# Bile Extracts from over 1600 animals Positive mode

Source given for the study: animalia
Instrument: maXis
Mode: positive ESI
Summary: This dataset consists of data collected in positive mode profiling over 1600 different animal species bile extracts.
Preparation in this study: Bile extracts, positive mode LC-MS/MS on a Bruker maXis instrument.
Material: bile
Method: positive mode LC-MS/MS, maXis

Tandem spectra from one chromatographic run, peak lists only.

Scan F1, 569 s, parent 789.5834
+, ≤ 10 %: [283.255	645.487	785.613	786.525	786.617	787.498	787.573]
+++, > 50 %: [789.583]

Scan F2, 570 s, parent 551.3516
+, ≤ 10 %: [109.102	142.918	142.941	158.047	171.067	199.092	225.033	243.116	264.265	278.274	296.335	298.287	298.348	299.350	301.090	301.209	315.224	316.221	329.163	329.239	425.223	465.253	548.415	548.466	549.334	549.432	549.470]
+++, > 50 %: [551.353]

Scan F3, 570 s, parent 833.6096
+, ≤ 10 %: [158.962	226.951	283.264	284.257	829.637	830.635	831.516	831.593]
+++, > 50 %: [833.609]

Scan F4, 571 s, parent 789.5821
+, ≤ 10 %: [283.260	284.265	787.565]
+++, > 50 %: [789.582]

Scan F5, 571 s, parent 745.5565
+, ≤ 10 %: [283.259	299.060	355.061	741.583	742.474	742.570	743.144	743.240	743.419	743.545]
+++, > 50 %: [745.556]

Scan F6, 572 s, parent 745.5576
+, ≤ 10 %: [283.261	742.492	742.584	743.231	743.543]
+++, > 50 %: [745.556]

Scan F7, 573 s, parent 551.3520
+, ≤ 10 %: [188.069	199.091	218.075	242.157	264.213	264.268	265.267	271.158	278.277	279.266	287.146	296.324	298.279	298.345	299.346	301.212	303.139	311.297	315.217	329.236	465.251	548.496	548.633	549.303	549.341	549.421	549.489]
+++, > 50 %: [551.352]

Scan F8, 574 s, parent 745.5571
+, ≤ 10 %: [742.590	743.239	743.532]
+++, > 50 %: [745.557]

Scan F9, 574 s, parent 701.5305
+, ≤ 10 %: [184.076	560.497	562.515	563.519	564.520	575.381	698.455	698.535	699.509	699.976]
+++, > 50 %: [701.531]

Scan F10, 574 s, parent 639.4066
+, ≤ 10 %: [214.043	257.133	269.223	270.222	575.521	637.409]
++, 10–50 %: [574.510	637.502]
+++, > 50 %: [639.408]

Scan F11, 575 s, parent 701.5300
+, ≤ 10 %: [184.074	562.518	563.518	698.459	698.552	699.515]
+++, > 50 %: [701.529]

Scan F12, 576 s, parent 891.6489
+, ≤ 10 %: [167.055	175.147	175.996	216.905	239.092	240.093	247.206	264.055	283.256	297.272	298.259	299.063	355.063	356.065	359.029	429.094	465.367	560.507	830.680	859.704	887.706	888.285	888.594	888.680	888.736	889.526	889.633]
+++, > 50 %: [891.653]

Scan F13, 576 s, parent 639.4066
+, ≤ 10 %: [112.050	141.163	147.123	166.161	171.052	185.092	199.099	202.032	264.261	271.148	282.283	321.138	341.301	401.224	553.299	562.502	574.389	575.519	577.458	636.127	636.488	636.571	637.179	637.387]
++, 10–50 %: [574.511	637.495]
+++, > 50 %: [639.405]

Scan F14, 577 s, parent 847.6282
+, ≤ 10 %: [154.027	158.965	175.039	176.008	191.095	226.949	248.063	284.254	291.191	297.256	297.283	298.277	299.055	560.494	575.509	590.457	713.477	714.469	719.452	778.624	814.635	815.245	844.549	844.662	845.133	845.489	845.614]
+++, > 50 %: [847.627]

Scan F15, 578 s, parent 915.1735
+, ≤ 10 %: [144.099	147.083	148.967	164.917	167.055	223.057	226.938	283.260	299.057	301.045	314.082	319.061	355.070	357.078	418.986	420.993	430.093	507.381	579.531	657.606	713.510	714.452	887.735	911.698	912.654	912.783	913.613]
+++, > 50 %: [915.176]

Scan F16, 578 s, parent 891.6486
+, ≤ 10 %: [226.043	226.954	240.094	264.065	285.010	300.057	303.015	341.019	356.069	357.050	360.028	361.017	373.084	416.021	418.997	429.091	430.089	431.084	888.700	889.625	889.679]
++, 10–50 %: [167.057	225.042	239.090	299.058	355.068	359.027]
+++, > 50 %: [891.654]

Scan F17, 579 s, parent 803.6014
+, ≤ 10 %: [142.939	184.072	226.997	240.100	283.256	286.010	298.284	299.065	329.228	355.043	356.061	371.127	373.080	418.986	477.284	520.815	560.455	575.440	575.510	576.478	799.551	799.685	800.595	800.669	801.203	801.517	801.577]
+++, > 50 %: [803.600]

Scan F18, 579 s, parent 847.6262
+, ≤ 10 %: [101.048	108.049	158.965	176.011	226.949	228.960	248.055	284.268	294.938	297.265	299.059	311.293	419.274	713.366	713.489	714.501	778.658	782.407	814.579	814.625	815.633	843.569	843.661	844.568	844.608	845.541	845.615]
+++, > 50 %: [847.623]

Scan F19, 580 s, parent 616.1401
+, ≤ 10 %: [167.056	168.053	169.053	239.095	240.096	241.092	242.093	285.007	286.006	287.005	288.007	299.060	300.060	301.059	302.055	305.017	355.070	356.070	358.066	359.058	375.077	420.996	421.988	422.985	613.481	614.493]
++, 10–50 %: [357.065]
+++, > 50 %: [616.139]

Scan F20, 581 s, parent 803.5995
+, ≤ 10 %: [121.090	128.103	184.070	226.954	247.215	283.263	297.291	298.296	311.294	355.060	358.091	433.197	451.215	461.202	527.395	576.493	576.536	577.493	615.477	621.483	665.502	783.641	799.607	800.548	800.600	801.442	801.590]
+++, > 50 %: [803.599]

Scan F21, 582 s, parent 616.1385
+, ≤ 10 %: [167.055	168.055	169.054	239.092	240.095	241.091	242.091	285.008	286.006	287.006	288.006	299.060	300.061	301.057	302.060	304.024	355.071	356.067	357.067	358.068	359.061	375.077	420.997	421.994	422.996	613.477	614.483]
+++, > 50 %: [616.136]

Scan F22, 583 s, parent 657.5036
+, ≤ 10 %: [167.052	239.094	241.099	244.164	264.271	285.015	287.020	299.051	300.063	301.056	303.025	306.016	355.059	356.067	357.053	358.065	419.008	527.408	531.352	589.479	590.477	653.526	654.389	654.446	655.466	655.537]
++, 10–50 %: [654.534]
+++, > 50 %: [657.506]

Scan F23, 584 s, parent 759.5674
+, ≤ 10 %: [98.068	101.072	120.961	162.058	164.007	225.055	263.234	291.249	298.273	299.062	355.076	359.022	439.187	439.225	495.273	599.484	621.467	639.488	692.507	704.519	755.545	755.594	756.563	757.427	757.513	757.562	757.643]
+++, > 50 %: [759.571]

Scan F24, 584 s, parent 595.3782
+, ≤ 10 %: [167.054	225.043	240.099	241.096	266.989	268.991	269.978	283.025	284.956	285.986	286.012	287.002	300.058	301.054	303.019	304.021	305.016	344.978	356.069	357.059	418.984	419.996	527.399]
++, 10–50 %: [239.091	285.011	299.061	355.064]
+++, > 50 %: [595.378]

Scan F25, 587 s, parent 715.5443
+, ≤ 10 %: [111.079	127.035	184.069	211.094	287.193	299.301	301.201	303.221	457.222	463.288	477.313	560.505	576.534	577.485	589.495	612.023	650.566	651.562	711.516	711.574	712.499	712.575	713.309	713.350	713.414	713.509	713.561]
+++, > 50 %: [715.547]

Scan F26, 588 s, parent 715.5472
+, ≤ 10 %: [133.085	184.062	191.037	283.186	284.010	287.185	301.177	301.216	302.212	321.211	435.360	457.194	457.257	469.356	491.330	559.484	577.484	578.495	589.482	650.518	650.561	711.569	712.450	712.581	713.459	713.527	713.592]
+++, > 50 %: [715.546]

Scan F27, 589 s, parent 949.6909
+, ≤ 10 %: [160.086	216.916	226.942	290.037	291.234	292.239	311.290	312.299	326.047	355.066	359.027	359.061	451.176	550.144	563.360	649.545	727.496	779.611	945.688	946.578	946.709	947.267	947.328	947.459	947.512	947.588]
++, 10–50 %: [947.682]
+++, > 50 %: [949.692]

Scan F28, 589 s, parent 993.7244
+, ≤ 10 %: [133.089	158.963	216.914	223.062	240.187	299.061	312.280	331.217	471.254	503.095	685.419	850.679	859.543	989.746	990.209	990.697	990.780	991.193	992.097	992.189]
++, 10–50 %: [991.686]
+++, > 50 %: [993.714]

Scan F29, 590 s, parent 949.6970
+, ≤ 10 %: [167.051	216.923	226.956	239.094	247.205	285.176	287.164	311.302	312.266	312.296	326.068	354.053	359.033	461.283	473.307	479.945	551.122	588.517	615.128	945.680	945.725	946.438	946.717	947.309	947.357	947.525]
++, 10–50 %: [947.680]
+++, > 50 %: [949.695]

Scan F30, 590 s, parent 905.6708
+, ≤ 10 %: [142.125	144.099	226.958	240.152	278.039	278.062	303.197	311.291	312.297	313.296	479.377	480.334	480.374	589.529	619.445	771.440	771.498	840.659	841.634	870.731	901.614	901.698	902.674	902.712	903.313	904.135]
++, 10–50 %: [903.659]
+++, > 50 %: [905.668]

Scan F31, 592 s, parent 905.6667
+, ≤ 10 %: [278.069	311.289	312.292	313.291	551.505	771.415	840.585	840.632	842.649	901.643	901.692	902.716	903.343	903.453	903.524	903.651	904.105]
+++, > 50 %: [905.665]

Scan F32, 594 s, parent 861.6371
+, ≤ 10 %: [149.023	158.946	158.967	226.900	226.951	227.960	233.099	239.092	311.292	312.288	313.288	588.522	589.474	589.550	727.490	857.666	858.594	858.674	859.370	859.538	859.625]
+++, > 50 %: [861.640]

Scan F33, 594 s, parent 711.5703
+, ≤ 10 %: [158.965	382.242	389.164	457.260	471.262	495.256	496.256	551.328	574.525	575.468	577.471	578.457	578.501	588.445	588.523	589.427	589.514	639.299	641.402	642.211	642.506	643.490	707.534	708.462	708.541	709.554]
++, 10–50 %: [641.504]
+++, > 50 %: [711.570]

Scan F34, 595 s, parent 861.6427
+, ≤ 10 %: [158.966	198.125	223.069	226.950	294.935	311.284	312.295	355.069	588.531	589.535	727.461	727.526	828.673	829.664	857.652	858.620	858.687	859.281	859.386	859.438	859.541	859.626]
+++, > 50 %: [861.642]

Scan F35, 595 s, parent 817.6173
+, ≤ 10 %: [149.045	219.123	226.946	239.092	241.084	299.056	300.292	301.053	311.279	312.295	355.060	356.081	359.012	443.290	575.486	580.441	588.547	589.518	684.434	685.437	813.614	814.512	814.647	815.289	815.397]
++, 10–50 %: [815.519	815.597]
+++, > 50 %: [817.619]

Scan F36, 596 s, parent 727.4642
+, ≤ 10 %: [590.539	687.387]
++, 10–50 %: [588.533	589.532	686.437	687.446	727.460]
+++, > 50 %: [685.432]

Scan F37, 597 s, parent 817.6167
+, ≤ 10 %: [153.139	167.055	236.030	239.095	311.291	312.297	355.073	359.040	588.543	638.606	685.428	813.630	814.532	814.657	815.257	815.322	815.365	815.517	815.597]
+++, > 50 %: [817.616]

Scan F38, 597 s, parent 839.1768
+, ≤ 10 %: [223.064	224.071	225.046	227.044	285.015	286.013	287.009	297.083	298.079	299.060	300.064	301.061	342.021	356.070	357.058	358.061	359.029	360.021	361.024	371.103	373.088	374.096	375.079	430.090	431.100	432.080]
++, 10–50 %: [355.069]
+++, > 50 %: [839.177]

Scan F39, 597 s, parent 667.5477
+, ≤ 10 %: [127.038	142.086	147.116	149.044	166.100	202.044	224.065	233.012	239.083	274.101	283.298	291.233	299.060	325.182	441.189	495.250	496.264	552.331	553.286	601.408	603.507	604.508	664.422	665.527]
+++, > 50 %: [667.548]

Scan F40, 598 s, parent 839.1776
+, ≤ 10 %: [223.064	224.065	225.042	285.004	286.010	287.010	297.076	299.020	299.064	300.063	301.055	303.023	355.072	356.014	356.064	357.068	358.072	359.033	360.022	361.029	371.099	372.110	373.085	374.079	429.096	430.081	431.085]
+++, > 50 %: [839.175]

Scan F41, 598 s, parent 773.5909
+, ≤ 10 %: [95.089	167.058	184.071	223.073	311.278	569.448	640.441	640.569	641.503	641.553	641.584	702.529	741.551	769.528	769.605	770.464	770.577	770.628	771.208	771.260	771.298	771.344	771.572	771.997]
++, 10–50 %: [771.487]
+++, > 50 %: [773.591]

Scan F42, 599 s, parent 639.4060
+, ≤ 10 %: [135.106	155.067	171.033	171.056	223.065	259.114	284.270	553.305	569.415	574.487	636.460	637.409	637.544]
+++, > 50 %: [639.409]

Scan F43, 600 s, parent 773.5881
+, ≤ 10 %: [312.299	640.556	641.519	641.571	741.505	769.588	770.614	771.177	771.314	771.360	771.578]
++, 10–50 %: [771.484]
+++, > 50 %: [773.589]

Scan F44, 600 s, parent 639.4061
+, ≤ 10 %: [135.108	171.059	243.098	246.096	264.271	282.273	341.297	370.358	387.199	425.478	574.513	636.493	637.254	637.304	637.375	637.431	637.543]
+++, > 50 %: [639.407]

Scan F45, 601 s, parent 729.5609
+, ≤ 10 %: [177.011	301.208	302.217	375.250	471.249	590.538	664.577	685.232	685.282	687.433	688.447	725.588	726.489	726.593	727.291]
++, 10–50 %: [685.437	686.439	727.459]
+++, > 50 %: [729.564]

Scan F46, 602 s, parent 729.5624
+, ≤ 10 %: [197.079	301.205	471.270	591.485	664.591	665.573	685.284	686.313	687.444	688.470	725.590	726.492	726.594	727.278	727.593]
++, 10–50 %: [685.438	686.440	727.461]
+++, > 50 %: [729.564]

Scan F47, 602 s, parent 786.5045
+, ≤ 10 %: [95.085	145.103	165.013	184.076	205.028	239.241	415.217	487.196	487.233	504.242	589.498	647.467	663.484	719.553	727.514	744.337	745.456	784.191]
++, 10–50 %: [120.966	164.009	623.495	624.500	646.478	743.460	744.471	784.491	786.510]
+++, > 50 %: [645.486]

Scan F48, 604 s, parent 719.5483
+, ≤ 10 %: [133.092	154.988	171.066	207.050	265.174	439.205	449.268	464.291	477.330	491.347	517.433	551.310	552.506	559.371	573.476	702.591	703.590	715.580	716.455	716.650	717.474]
++, 10–50 %: [169.045	197.085	463.305	551.496	716.580	717.552]
+++, > 50 %: [719.543]

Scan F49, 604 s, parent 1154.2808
+, ≤ 10 %: [158.960	167.059	240.101	241.090	291.203	299.062	356.071	358.057	361.013	373.081	447.017	462.944	639.092	833.015	847.088	950.979	1151.056	1152.101	1152.678]
++, 10–50 %: [239.098	357.083	359.024	1151.242	1151.289	1152.178	1152.258	1152.291]
+++, > 50 %: [1154.277]

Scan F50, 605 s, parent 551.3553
+, ≤ 10 %: [111.019	141.079	142.932	171.062	176.101	188.066	199.085	199.102	253.260	264.195	264.271	265.264	265.287	282.283	283.285	298.345	299.340	465.226	519.427	548.462	549.347]
+++, > 50 %: [551.355]

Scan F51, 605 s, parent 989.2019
+, ≤ 10 %: [149.009	164.923	167.057	168.064	169.051	225.036	270.975	291.233	299.061	347.055	356.081	357.050	357.080	359.031	376.087	417.027	479.963	489.060	490.061	496.277	755.546	854.678	986.536	986.593	987.185	987.234	987.661]
+++, > 50 %: [989.195]
